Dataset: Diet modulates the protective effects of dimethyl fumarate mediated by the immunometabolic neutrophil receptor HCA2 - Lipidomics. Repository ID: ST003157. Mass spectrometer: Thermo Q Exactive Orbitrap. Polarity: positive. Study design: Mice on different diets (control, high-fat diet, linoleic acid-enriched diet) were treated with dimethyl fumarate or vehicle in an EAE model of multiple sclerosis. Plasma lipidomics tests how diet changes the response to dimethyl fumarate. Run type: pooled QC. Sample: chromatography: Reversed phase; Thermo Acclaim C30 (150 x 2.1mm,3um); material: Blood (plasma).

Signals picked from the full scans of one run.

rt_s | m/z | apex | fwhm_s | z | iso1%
648 | 757.6245 | 6.2e6 | 27 | 1 | 55
648 | 2000.9809 | 6.1e6 | 12 | - | -
648 | 1607.6792 | 6.0e6 | 26 | - | -
648 | 1619.6837 | 5.9e6 | 19 | 1 | 54
648 | 603.5348 | 5.9e6 | 15 | - | -
648 | 2001.4777 | 5.5e6 | 34 | 1 | 45
648 | 2415.2618 | 4.6e6 | 19 | 2 | 187
648 | 1608.1861 | 3.7e6 | 28 | - | -
648 | 2426.7516 | 3.7e6 | 12 | 2 | 221
648 | 1602.1450 | 3.7e6 | 9 | 1 | 96
648 | 815.6140 | 3.5e6 | 16 | - | -
648 | 1613.1529 | 3.3e6 | 23 | - | -
648 | 2407.2789 | 3.1e6 | 23 | - | -
648 | 2044.9652 | 2.1e6 | 16 | - | -
651 | 2022.9655 | 8.7e6 | 16 | 1 | 102
651 | 2440.2700 | 6.0e6 | 12 | 1 | 189
651 | 821.5896 | 3.8e6 | 16 | 2 | 102
651 | 2419.7818 | 3.5e6 | 9 | - | -
651 | 2034.9689 | 3.3e6 | 13 | 2 | 221
651 | 2433.7791 | 2.9e6 | 12 | - | -
651 | 2045.4619 | 1.9e6 | 16 | - | -
651 | 1215.3880 | 1.9e6 | 34 | - | -
651 | 2421.7558 | 1.4e6 | 31 | - | -
654 | 2451.7651 | 7.8e6 | 16 | 2 | 156
654 | 2046.9710 | 5.6e6 | 16 | 2 | 283
654 | 2455.7815 | 3.0e6 | 16 | - | -
654 | 2466.7806 | 2.2e6 | 13 | - | -
654 | 2082.9688 | 2.1e6 | 13 | - | -
654 | 849.5606 | 1.8e6 | 13 | - | -
654 | 833.0806 | 1.6e6 | 16 | - | -
654 | 2448.7574 | 1.2e6 | 16 | 1 | 138
657 | 1226.3853 | 7.0e6 | 16 | 2 | 136
657 | 1647.6570 | 3.8e6 | 16 | 1 | 88
657 | 2081.4627 | 3.0e6 | 13 | 1 | 100
657 | 1271.8719 | 2.3e6 | 13 | - | -
657 | 2056.4602 | 1.7e6 | 13 | 1 | 112
657 | 1668.1859 | 1.5e6 | 13 | - | -
661 | 796.6175 | 5.0e6 | 26 | - | -
661 | 718.5366 | 3.2e6 | 17 | - | -
661 | 1214.3821 | 2.8e6 | 19 | - | -
661 | 1623.6562 | 2.2e6 | 45 | - | -
661 | 1635.1590 | 1.9e6 | 19 | 1 | 129
664 | 1999.4727 | 8.5e6 | 14 | 2 | 135
664 | 2404.7647 | 6.7e6 | 19 | 1 | 121
664 | 2001.9812 | 6.1e6 | 16 | - | -
664 | 1612.1507 | 4.7e6 | 16 | - | -
664 | 2461.7620 | 2.2e6 | 23 | 1 | 104
664 | 2018.4637 | 1.1e6 | 21 | - | -
668 | 1572.4089 | 4.6e6 | 15 | 1 | 120
668 | 2378.7752 | 3.5e6 | 12 | - | -
668 | 2390.7522 | 2.2e6 | 15 | - | -
668 | 2422.7591 | 2.1e6 | 37 | - | -
668 | 786.0180 | 2.0e6 | 18 | - | -
668 | 2772.5583 | 1.5e6 | 15 | 2 | 327
671 | 2358.2863 | 9.1e6 | 12 | 2 | 421
671 | 1975.9779 | 7.9e6 | 15 | 2 | 216
671 | 1989.9765 | 7.7e6 | 15 | - | -
671 | 1964.9904 | 7.4e6 | 12 | 2 | 219
671 | 2764.0825 | 6.2e6 | 12 | - | -
671 | 2368.7801 | 6.1e6 | 12 | 2 | 214
671 | 2763.5712 | 5.4e6 | 12 | 1 | 57
671 | 1571.9809 | 5.3e6 | 15 | 1 | 98
671 | 797.5932 | 3.9e6 | 25 | 2 | 91
671 | 2752.5806 | 3.7e6 | 12 | - | -
671 | 787.4840 | 3.5e6 | 18 | - | -
671 | 2751.0757 | 3.1e6 | 12 | 1 | 196
671 | 2762.0654 | 2.8e6 | 12 | - | -
671 | 786.8255 | 2.6e6 | 18 | - | -
671 | 1984.9647 | 2.4e6 | 15 | - | -
671 | 393.2934 | 2.3e6 | 12 | - | -
671 | 393.0426 | 2.2e6 | 15 | 2 | 56
671 | 2642.6370 | 1.9e6 | 12 | - | -
671 | 2636.6381 | 1.9e6 | 12 | - | -
671 | 264.5830 | 1.8e6 | 12 | - | -
671 | 264.6387 | 1.8e6 | 12 | - | -
671 | 2377.2566 | 1.5e6 | 12 | 2 | 229
671 | 269.9176 | 1.0e6 | 12 | - | -
671 | 264.7500 | 9.8e5 | 12 | - | -
671 | 269.8465 | 9.2e5 | 12 | - | -
671 | 264.6938 | 8.6e5 | 12 | - | -
671 | 264.4153 | 7.7e5 | 12 | - | -
673 | 1986.9706 | 9.4e6 | 18 | 2 | 248
673 | 2383.7777 | 7.6e6 | 12 | - | -
673 | 1984.4695 | 2.6e6 | 15 | 1 | 74
673 | 264.5272 | 2.3e6 | 15 | - | -
673 | 1974.9675 | 1.8e6 | 18 | - | -
673 | 2409.7711 | 1.4e6 | 18 | - | -
673 | 264.4712 | 1.3e6 | 12 | - | -
676 | 818.6029 | 8.9e6 | 33 | 1 | 45
676 | 1190.3913 | 7.2e6 | 22 | 2 | 160
676 | 2372.7711 | 5.1e6 | 18 | 1 | 48
676 | 2021.9656 | 4.7e6 | 15 | - | -
676 | 2021.4717 | 4.1e6 | 15 | 1 | 98
676 | 2414.2675 | 2.4e6 | 14 | 2 | 158
676 | 2776.5633 | 2.3e6 | 18 | - | -
676 | 1560.1964 | 1.9e6 | 18 | 1 | 84
676 | 1604.1897 | 1.2e6 | 13 | 1 | 111
676 | 2411.7456 | 1.1e6 | 18 | - | -
679 | 1585.6505 | 4.2e6 | 10 | - | -
679 | 1979.9654 | 3.4e6 | 11 | - | -
679 | 1628.1669 | 2.4e6 | 13 | 2 | 209
679 | 1582.6628 | 7.4e5 | 13 | - | -
682 | 798.5994 | 9.0e6 | 22 | 1 | 46
682 | 605.5504 | 6.6e6 | 16 | 1 | 45
682 | 1662.1616 | 5.1e6 | 16 | 1 | 109
682 | 1576.1245 | 4.6e6 | 13 | 1 | 141
682 | 1235.3760 | 3.0e6 | 14 | 2 | 162
682 | 809.0853 | 2.9e6 | 25 | - | -
682 | 1599.1049 | 2.3e6 | 11 | - | -
682 | 882.6036 | 2.1e6 | 14 | - | -
682 | 790.5313 | 2.0e6 | 11 | 1 | 49
682 | 1637.1622 | 2.0e6 | 13 | - | -
682 | 1269.8693 | 1.9e6 | 14 | 2 | 77
682 | 1651.1727 | 1.8e6 | 11 | 1 | 130
682 | 637.5539 | 1.5e6 | 11 | - | -
682 | 1213.3769 | 1.4e6 | 16 | 2 | 176
682 | 1674.1627 | 1.4e6 | 11 | - | -
682 | 1188.8770 | 1.2e6 | 14 | - | -
682 | 749.5095 | 8.6e5 | 18 | - | -
682 | 1244.3742 | 8.4e5 | 11 | 2 | 95
682 | 853.6098 | 6.4e5 | 14 | - | -
686 | 824.5567 | 3.7e6 | 24 | 1 | 55
686 | 820.5819 | 1.2e6 | 13 | 1 | 60
686 | 1731.1528 | 9.1e5 | 10 | - | -
686 | 753.6127 | 7.8e5 | 51 | - | -
686 | 1230.8663 | 7.1e5 | 16 | - | -
690 | 848.6164 | 9.4e6 | 15 | 1 | 52
690 | 832.5814 | 9.0e6 | 25 | 1 | 49
690 | 944.5579 | 2.5e6 | 18 | 1 | 51
690 | 893.5607 | 1.9e6 | 15 | 1 | 63
690 | 831.6371 | 1.7e6 | 13 | - | -
690 | 866.5402 | 1.6e6 | 15 | 1 | 61
690 | 1012.5447 | 1.3e6 | 11 | 1 | 63
690 | 870.5975 | 1.3e6 | 11 | 1 | 51
690 | 890.5879 | 1.2e6 | 15 | - | -
690 | 771.6426 | 7.7e5 | 11 | - | -
690 | 756.5576 | 5.4e5 | 11 | - | -
693 | 900.5729 | 1.4e6 | 11 | 1 | 61
693 | 780.5512 | 9.2e5 | 29 | - | -
693 | 1080.5317 | 7.6e5 | 11 | - | -
696 | 824.6147 | 9.6e6 | 22 | 1 | 56
696 | 718.5750 | 7.5e6 | 18 | 1 | 44
696 | 748.5863 | 6.2e6 | 18 | 1 | 42
696 | 835.6670 | 2.5e6 | 14 | - | -
696 | 745.6228 | 2.3e6 | 18 | 1 | 45
696 | 806.5683 | 1.3e6 | 70 | - | -
696 | 870.6604 | 1.2e6 | 15 | - | -
696 | 740.5559 | 1.2e6 | 11 | - | -
696 | 758.6054 | 6.1e5 | 11 | - | -
698 | 766.5373 | 4.0e6 | 11 | 1 | 45
698 | 844.6186 | 2.7e6 | 15 | 1 | 56
698 | 1530.1473 | 2.5e6 | 11 | 1 | 103
698 | 884.6148 | 1.6e6 | 15 | 1 | 58
698 | 788.5180 | 1.6e6 | 11 | - | -
698 | 1553.1319 | 1.6e6 | 11 | - | -
698 | 1226.3899 | 1.1e6 | 13 | - | -
698 | 689.5139 | 8.3e5 | 11 | - | -
698 | 1442.8716 | 8.1e5 | 18 | 1 | 105
701 | 1622.2071 | 9.6e6 | 16 | 1 | 94
701 | 926.5864 | 8.0e6 | 24 | 1 | 56
701 | 1644.1917 | 6.1e6 | 19 | 1 | 100
701 | 770.6067 | 5.0e6 | 19 | 1 | 48
701 | 1580.1625 | 4.0e6 | 13 | 1 | 100
701 | 1602.1362 | 2.4e6 | 9 | 1 | 103
701 | 752.5605 | 2.3e6 | 15 | 1 | 45
701 | 874.5719 | 2.1e6 | 19 | 1 | 57
701 | 1632.2161 | 1.9e6 | 16 | 1 | 117
701 | 1227.3939 | 1.7e6 | 19 | 2 | 94
701 | 846.6358 | 1.6e6 | 19 | 1 | 62
701 | 1578.1453 | 1.5e6 | 9 | - | -
701 | 1251.3989 | 1.4e6 | 11 | 2 | 160
701 | 1668.1952 | 1.3e6 | 17 | 1 | 100
701 | 994.5740 | 1.1e6 | 24 | 1 | 54
701 | 1273.8917 | 9.8e5 | 17 | 2 | 90
701 | 1712.1797 | 9.0e5 | 16 | 1 | 145
701 | 684.5577 | 8.6e5 | 11 | - | -
701 | 916.5571 | 8.1e5 | 21 | 1 | 59
701 | 943.5750 | 7.9e5 | 24 | - | -
701 | 766.5724 | 7.5e5 | 30 | 1 | 50
701 | 1606.2097 | 7.1e5 | 30 | - | -
701 | 631.5651 | 5.8e5 | 21 | - | -
701 | 1220.8957 | 5.6e5 | 21 | - | -
701 | 940.6021 | 5.3e5 | 21 | - | -
701 | 1062.5625 | 3.7e5 | 28 | - | -
704 | 1598.2110 | 7.6e6 | 14 | 1 | 87
704 | 1694.2080 | 7.4e6 | 14 | 1 | 98
704 | 796.5837 | 5.4e6 | 27 | - | -
704 | 1621.1957 | 5.1e6 | 21 | - | -
704 | 1586.2125 | 3.3e6 | 13 | 1 | 97
704 | 1556.1613 | 3.1e6 | 13 | 1 | 99
704 | 1658.2140 | 2.9e6 | 10 | 1 | 90
704 | 1610.2161 | 2.8e6 | 14 | 1 | 80
704 | 1658.7082 | 2.3e6 | 14 | 2 | 112
704 | 1264.4036 | 2.2e6 | 14 | 2 | 189
704 | 1670.7082 | 2.2e6 | 14 | 1 | 107
704 | 982.6889 | 2.1e6 | 14 | - | -
704 | 1738.1982 | 2.0e6 | 17 | 1 | 109
704 | 837.7024 | 2.0e6 | 14 | - | -
704 | 847.0977 | 1.9e6 | 13 | 1 | 38
704 | 1608.1983 | 1.8e6 | 19 | - | -
704 | 1239.3952 | 1.7e6 | 14 | 2 | 130
704 | 1688.1815 | 1.6e6 | 17 | 1 | 72
704 | 1645.6999 | 1.5e6 | 14 | 1 | 89
704 | 1692.1979 | 1.3e6 | 13 | 2 | 103
704 | 1286.3962 | 1.1e6 | 19 | 2 | 157
704 | 1763.2016 | 1.1e6 | 17 | - | -
704 | 1320.8911 | 1.1e6 | 13 | - | -
704 | 1636.6738 | 1.1e6 | 11 | - | -
704 | 1276.4057 | 1.0e6 | 17 | - | -
704 | 1679.1852 | 9.5e5 | 19 | - | -
704 | 1639.6891 | 9.5e5 | 10 | - | -
704 | 813.7224 | 9.3e5 | 16 | - | -
704 | 1630.2092 | 9.3e5 | 19 | 1 | 83
704 | 1299.3963 | 9.0e5 | 13 | - | -
704 | 1680.2150 | 8.5e5 | 17 | - | -
704 | 1221.8989 | 8.3e5 | 17 | - | -
704 | 1655.2183 | 7.8e5 | 16 | 1 | 126
704 | 1233.8998 | 6.9e5 | 17 | 2 | 109
704 | 1741.2035 | 6.8e5 | 16 | - | -
704 | 1634.7065 | 6.5e5 | 19 | - | -
704 | 1332.8909 | 6.3e5 | 16 | - | -
704 | 895.6648 | 6.3e5 | 21 | - | -
704 | 1686.1800 | 6.1e5 | 19 | 1 | 141
704 | 1342.3846 | 6.0e5 | 16 | - | -
704 | 1679.6920 | 5.9e5 | 17 | - | -
708 | 812.6977 | 4.1e6 | 22 | 1 | 62
708 | 812.6805 | 3.3e6 | 16 | - | -
708 | 1588.1620 | 2.0e6 | 19 | 1 | 109
708 | 835.1000 | 1.5e6 | 24 | - | -
708 | 1614.1735 | 9.6e5 | 13 | - | -
708 | 635.5402 | 9.3e5 | 13 | - | -
708 | 864.5728 | 8.6e5 | 36 | 1 | 55
708 | 1308.8926 | 6.9e5 | 16 | - | -
708 | 824.1098 | 5.8e5 | 25 | - | -
708 | 1321.3935 | 5.7e5 | 16 | - | -
708 | 1261.3871 | 5.6e5 | 24 | 2 | 101
708 | 1280.8828 | 5.6e5 | 19 | - | -
708 | 1320.3889 | 4.1e5 | 22 | - | -
711 | 797.6550 | 2.7e6 | 16 | 1 | 56
711 | 850.5714 | 2.0e6 | 29 | 1 | 61
711 | 842.6020 | 1.4e6 | 25 | - | -
711 | 798.5422 | 1.1e6 | 16 | - | -
711 | 871.6640 | 7.3e5 | 40 | - | -
711 | 820.5215 | 5.6e5 | 15 | - | -
711 | 775.5292 | 5.5e5 | 16 | - | -
711 | 1304.3793 | 4.8e5 | 9 | - | -
711 | 918.5611 | 3.9e5 | 30 | - | -
714 | 764.6180 | 4.1e5 | 11 | - | -
714 | 605.5509 | 3.8e5 | 14 | - | -
717 | 742.5737 | 6.4e6 | 22 | 1 | 43
717 | 816.5881 | 2.1e6 | 17 | 1 | 53
717 | 791.6146 | 1.9e6 | 21 | 1 | 30
717 | 919.5763 | 1.4e6 | 31 | 1 | 51
717 | 1580.1976 | 1.3e6 | 16 | 1 | 92
717 | 613.5563 | 1.2e6 | 14 | 1 | 51
717 | 892.5572 | 1.1e6 | 29 | - | -
717 | 1558.2155 | 1.0e6 | 14 | 1 | 80
717 | 916.6010 | 8.7e5 | 31 | - | -
717 | 1554.1851 | 7.7e5 | 16 | 1 | 99
717 | 1532.2019 | 7.2e5 | 17 | 1 | 94
717 | 1604.1964 | 5.2e5 | 11 | 1 | 81
717 | 819.6392 | 4.4e5 | 11 | - | -
717 | 1207.3972 | 4.3e5 | 16 | 2 | 105
717 | 822.0938 | 4.1e5 | 19 | - | -
717 | 944.5571 | 4.0e5 | 26 | - | -
717 | 856.5824 | 2.8e5 | 50 | - | -
720 | 970.5742 | 2.0e6 | 31 | 1 | 58
720 | 1038.5622 | 1.0e6 | 24 | 1 | 58
720 | 848.6524 | 7.1e5 | 16 | - | -
720 | 1637.2345 | 5.0e5 | 10 | - | -
720 | 828.6309 | 4.6e5 | 13 | - | -
720 | 1194.8937 | 3.9e5 | 11 | 2 | 154
720 | 781.5573 | 3.8e5 | 53 | - | -
720 | 873.6566 | 3.8e5 | 18 | - | -
720 | 853.5681 | 2.8e5 | 15 | - | -
720 | 732.5538 | 2.5e5 | 50 | - | -
720 | 987.5643 | 2.5e5 | 18 | - | -
723 | 754.5755 | 8.3e5 | 10 | 1 | 48
723 | 771.6399 | 7.3e5 | 15 | - | -
723 | 1468.8933 | 5.7e5 | 13 | 1 | 87
723 | 746.5378 | 5.2e5 | 13 | 1 | 54
723 | 1490.8739 | 4.2e5 | 13 | - | -
723 | 960.5454 | 3.5e5 | 19 | - | -
723 | 1052.5790 | 2.7e5 | 18 | - | -
723 | 1727.2042 | 2.0e5 | 13 | - | -
723 | 805.5566 | 2.0e5 | 24 | - | -
723 | 1080.5352 | 1.7e5 | 18 | - | -
725 | 846.5988 | 7.6e6 | 15 | 1 | 55
725 | 914.5866 | 1.9e6 | 18 | 1 | 55
725 | 1106.5505 | 5.9e5 | 23 | 1 | 63
725 | 900.5713 | 4.9e5 | 29 | - | -
725 | 982.5754 | 3.6e5 | 13 | 1 | 55
725 | 827.6655 | 3.1e5 | 12 | 1 | 57
725 | 904.5587 | 2.9e5 | 18 | 1 | 85
725 | 931.5782 | 2.6e5 | 15 | - | -
725 | 1375.0766 | 2.5e5 | 15 | 1 | 104
725 | 793.6214 | 2.3e5 | 15 | - | -
727 | 563.4656 | 1.0e6 | 18 | 1 | 42
727 | 861.6855 | 4.2e5 | 12 | - | -
727 | 1174.5388 | 3.4e5 | 21 | 1 | 65
727 | 972.5435 | 2.6e5 | 15 | - | -
727 | 883.6702 | 2.5e5 | 9 | - | -
727 | 804.5923 | 2.5e5 | 15 | - | -
730 | 794.5714 | 2.7e6 | 15 | 1 | 51
730 | 653.5514 | 7.4e5 | 10 | 1 | 35
730 | 816.5515 | 4.5e5 | 12 | 1 | 56
730 | 634.5417 | 3.9e5 | 15 | - | -
730 | 838.5382 | 3.7e5 | 10 | - | -
730 | 617.5153 | 2.1e5 | 11 | - | -
730 | 669.5466 | 2.1e5 | 11 | - | -
730 | 1148.5275 | 1.7e5 | 10 | - | -
732 | 639.4973 | 1.9e6 | 15 | 1 | 42
732 | 631.5673 | 1.8e6 | 15 | 1 | 47
732 | 770.5708 | 1.3e6 | 13 | 1 | 59
732 | 691.5291 | 1.2e6 | 11 | 1 | 51
732 | 702.5451 | 1.2e6 | 15 | 1 | 39
732 | 629.5518 | 6.7e5 | 15 | 1 | 40
732 | 908.6244 | 6.2e5 | 11 | 1 | 48
732 | 913.5775 | 6.0e5 | 15 | - | -
732 | 935.5638 | 4.6e5 | 15 | 1 | 58
732 | 686.5736 | 3.8e5 | 12 | - | -
732 | 792.5534 | 3.1e5 | 11 | - | -
732 | 724.5274 | 3.0e5 | 13 | 1 | 43
732 | 746.5141 | 2.7e5 | 13 | 1 | 44
735 | 778.5766 | 9.1e6 | 16 | 1 | 53
735 | 589.4813 | 3.9e6 | 16 | 1 | 36
735 | 637.5565 | 1.9e6 | 16 | 1 | 47
735 | 800.5600 | 1.7e6 | 17 | 1 | 52
735 | 822.5406 | 1.4e6 | 10 | 1 | 46
735 | 549.4887 | 6.8e5 | 13 | 1 | 35
735 | 890.5277 | 5.7e5 | 10 | 1 | 51
735 | 958.5154 | 4.9e5 | 10 | - | -
735 | 584.5265 | 3.1e5 | 13 | - | -
735 | 1155.9725 | 1.6e5 | 10 | - | -
738 | 822.6371 | 5.4e6 | 23 | 1 | 55
738 | 660.5576 | 2.4e6 | 17 | 1 | 46
738 | 958.6912 | 2.0e6 | 14 | 1 | 61
738 | 844.6192 | 1.2e6 | 23 | 1 | 54
738 | 643.5308 | 1.0e6 | 17 | 1 | 45
738 | 681.4863 | 8.1e5 | 13 | 1 | 45
738 | 625.5203 | 7.0e5 | 13 | 1 | 43
738 | 589.5559 | 4.9e5 | 17 | 1 | 37
738 | 980.6742 | 3.2e5 | 11 | 1 | 62
738 | 339.2894 | 2.6e5 | 13 | - | -
738 | 1452.1094 | 1.8e5 | 18 | - | -
740 | 886.5913 | 7.2e5 | 24 | 1 | 44
740 | 792.5891 | 6.7e5 | 20 | 1 | 57
740 | 1466.1259 | 5.8e5 | 12 | - | -
740 | 728.5605 | 4.7e5 | 17 | 1 | 57
740 | 1026.5621 | 3.0e5 | 23 | 1 | 53
740 | 256.2995 | 2.9e5 | 53 | - | -
740 | 1411.1120 | 2.9e5 | 14 | 1 | 65
743 | 770.6063 | 4.3e6 | 18 | 1 | 43
743 | 615.4960 | 3.5e6 | 15 | 1 | 39
743 | 890.5863 | 2.6e6 | 24 | 1 | 53
743 | 774.5424 | 2.5e6 | 15 | 1 | 47
743 | 984.7062 | 1.9e6 | 15 | 1 | 67
743 | 796.5269 | 1.2e6 | 15 | 1 | 50
743 | 605.5506 | 8.3e5 | 15 | - | -
743 | 800.6961 | 7.0e5 | 12 | 1 | 58
743 | 1594.8571 | 5.8e5 | 18 | 1 | 90
743 | 2235.4674 | 5.5e5 | 12 | - | -
743 | 958.5724 | 5.3e5 | 20 | 1 | 48
743 | 1477.1223 | 5.2e5 | 20 | 1 | 75
743 | 864.5091 | 3.8e5 | 15 | - | -
743 | 796.6996 | 3.5e5 | 18 | - | -
743 | 1175.7379 | 3.3e5 | 15 | - | -
743 | 1504.1289 | 3.3e5 | 12 | - | -
743 | 932.4979 | 3.1e5 | 12 | - | -
743 | 1194.2423 | 2.9e5 | 12 | - | -
743 | 880.5525 | 2.3e5 | 24 | - | -
747 | 611.5405 | 1.7e6 | 15 | 1 | 41
747 | 1564.1674 | 1.6e6 | 15 | 1 | 89
747 | 1526.8671 | 1.6e6 | 15 | 1 | 94
747 | 1464.8937 | 1.3e6 | 12 | 1 | 76
747 | 774.9299 | 1.2e6 | 18 | 2 | 86
747 | 850.6293 | 1.0e6 | 18 | 1 | 46
747 | 1586.1419 | 1.0e6 | 12 | 1 | 94
747 | 1427.1042 | 8.5e5 | 12 | 1 | 106
747 | 1608.1257 | 8.3e5 | 12 | 1 | 138
747 | 1516.8805 | 7.8e5 | 12 | - | -
747 | 1590.1818 | 6.7e5 | 15 | 1 | 86
747 | 1527.3688 | 5.3e5 | 12 | 2 | 280
747 | 1198.9868 | 5.3e5 | 18 | 1 | 43
747 | 1279.8237 | 5.3e5 | 24 | 1 | 71
747 | 1515.8743 | 5.2e5 | 12 | - | -
747 | 1175.2392 | 5.0e5 | 12 | - | -
747 | 888.6492 | 4.6e5 | 18 | - | -
747 | 1660.2294 | 3.6e5 | 15 | 1 | 105
747 | 996.5913 | 3.1e5 | 23 | - | -
747 | 890.6624 | 2.4e5 | 26 | - | -
747 | 664.4581 | 2.3e5 | 50 | - | -
747 | 872.6142 | 2.0e5 | 23 | - | -
750 | 1646.2070 | 3.6e6 | 15 | 1 | 106
750 | 1624.2238 | 3.4e6 | 15 | 1 | 101
750 | 1634.2125 | 1.9e6 | 12 | 1 | 79
750 | 928.6018 | 1.7e6 | 21 | 1 | 62
750 | 1672.2222 | 1.5e6 | 12 | 1 | 103
750 | 1612.2319 | 1.2e6 | 12 | 1 | 105
750 | 1180.7329 | 9.6e5 | 15 | 2 | 132
